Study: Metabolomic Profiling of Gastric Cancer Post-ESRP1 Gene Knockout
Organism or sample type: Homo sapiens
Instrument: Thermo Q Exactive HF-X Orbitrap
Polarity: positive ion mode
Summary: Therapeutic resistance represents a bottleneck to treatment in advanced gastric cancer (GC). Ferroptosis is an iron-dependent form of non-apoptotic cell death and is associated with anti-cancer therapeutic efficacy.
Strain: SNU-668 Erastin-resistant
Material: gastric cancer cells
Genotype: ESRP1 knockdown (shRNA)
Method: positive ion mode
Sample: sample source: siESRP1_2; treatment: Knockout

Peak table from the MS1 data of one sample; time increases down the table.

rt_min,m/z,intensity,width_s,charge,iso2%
2.86,524.9567,1.6e6,5,3,-
2.86,355.1695,1.1e6,7,-,-
2.86,418.7377,7.8e5,4,-,-
2.86,375.4293,7.8e5,4,-,-
2.87,231.1699,3.7e6,4,-,-
2.87,91.0577,3.6e6,22,-,-
2.87,390.1858,2.1e6,5,-,-
2.87,448.2389,2.0e6,5,-,-
2.87,437.2601,9.7e5,3,-,-
2.87,499.9025,8.5e5,5,3,-
2.88,473.2650,2.7e6,2,2,-
2.88,596.9822,1.7e6,5,3,-
2.88,121.0842,1.2e6,4,-,-
2.88,630.8234,1.1e6,3,2,-
2.89,246.1695,1.3e7,7,1,-
2.89,88.0761,7.0e6,27,-,-
2.89,413.2077,1.9e6,3,2,-
2.89,350.6874,1.1e6,3,-,-
2.89,163.0449,8.0e5,44,-,-
2.90,113.0347,1.3e6,31,-,-
2.90,114.0865,9.6e5,5,-,-
2.90,269.0948,2.3e6,3,-,-
2.92,494.0067,4.7e6,9,2,-
2.92,529.7891,3.5e6,3,2,-
2.92,494.7587,1.7e6,8,-,-
2.92,403.2174,1.2e6,3,-,-
2.92,458.2358,1.0e6,4,3,-
2.93,395.6071,1.8e6,9,-,-
2.93,248.0946,9.3e5,4,-,-
2.94,110.0089,1.3e7,9,-,-
2.94,114.0735,9.8e6,4,-,-
2.94,102.0916,9.3e6,3,-,-
2.94,100.0246,8.0e6,12,-,-
2.94,114.0948,1.9e6,8,-,-
2.94,395.8078,1.4e6,6,-,-
2.94,658.3406,1.4e6,10,-,-
2.94,395.4066,2.2e6,4,-,-
2.94,251.1636,1.2e6,38,-,-
2.95,494.2574,5.5e6,9,-,-
2.96,85.1016,2.1e6,40,-,-
2.96,286.1755,1.6e6,4,-,-
2.96,265.1537,8.7e5,3,-,-
2.97,658.6748,1.4e6,11,3,-
2.97,84.0784,1.6e6,9,-,-
2.97,95.0494,1.5e6,8,-,-
2.97,114.0867,1.3e6,6,-,-
2.97,640.3646,1.1e6,10,-,-
2.97,261.1440,1.0e6,5,-,-
2.97,279.1366,9.2e5,3,-,-
2.97,223.0923,8.9e5,13,-,-
2.97,301.1185,7.7e5,3,-,-
2.98,149.0741,1.1e6,3,-,-
2.98,669.3365,9.7e5,4,2,-
2.99,344.1808,2.3e6,3,-,-
2.99,85.0782,1.1e6,22,-,-
2.99,308.6860,1.1e6,4,-,-
3.00,115.0948,1.3e7,7,-,-
3.00,480.1896,8.5e5,4,-,-
3.01,73.5323,9.6e6,7,-,-
3.01,102.0916,9.2e6,3,-,-
3.01,136.0731,4.5e6,15,-,-
3.01,95.0442,4.5e6,16,-,-
3.01,195.1013,2.6e6,216,-,-
3.01,102.0342,1.6e6,25,-,-
3.01,127.0390,1.0e6,44,-,-
3.01,326.2066,9.6e5,8,-,-
3.01,433.2281,8.3e5,3,-,-
3.01,263.1417,8.1e5,3,-,-
3.02,81.0533,2.0e6,101,-,-
3.02,462.2334,1.4e6,5,-,-
3.02,159.1490,1.2e6,10,-,-
3.02,540.2821,1.0e6,3,-,-
3.02,615.6412,7.6e5,5,-,-
3.03,102.1280,9.6e6,20,-,-
3.03,103.1120,8.3e6,2,-,-
3.03,461.9828,1.8e6,4,2,-
3.03,321.5991,9.4e5,3,-,-
3.03,204.0686,7.6e5,3,-,-
3.04,110.0089,1.3e7,9,-,-
3.04,344.2271,1.1e6,3,-,-
3.04,100.0246,8.3e6,9,-,-
3.05,102.0918,9.5e6,2,-,-
3.06,81.0704,2.8e6,16,-,-
3.07,83.5363,6.7e6,20,-,-
3.08,73.5323,1.0e7,3,-,-
3.08,82.0142,6.7e6,6,-,-
3.08,95.0859,9.4e5,139,-,-
3.08,682.3283,8.0e5,4,2,-
3.08,356.2534,1.2e6,6,-,-
3.10,115.0949,7.8e6,15,-,-
3.10,288.1728,8.1e5,3,-,-
3.11,88.0761,6.4e6,1,-,-
3.11,84.0669,1.8e6,3,-,-
3.11,358.1963,1.8e6,4,-,-
3.11,262.1180,7.7e5,4,-,-
3.12,103.1120,8.1e6,6,-,-
3.12,81.5210,2.3e6,39,-,-
3.12,245.1855,7.9e5,4,-,-
3.12,295.1281,7.6e5,4,-,-
3.13,82.0143,6.7e6,2,-,-
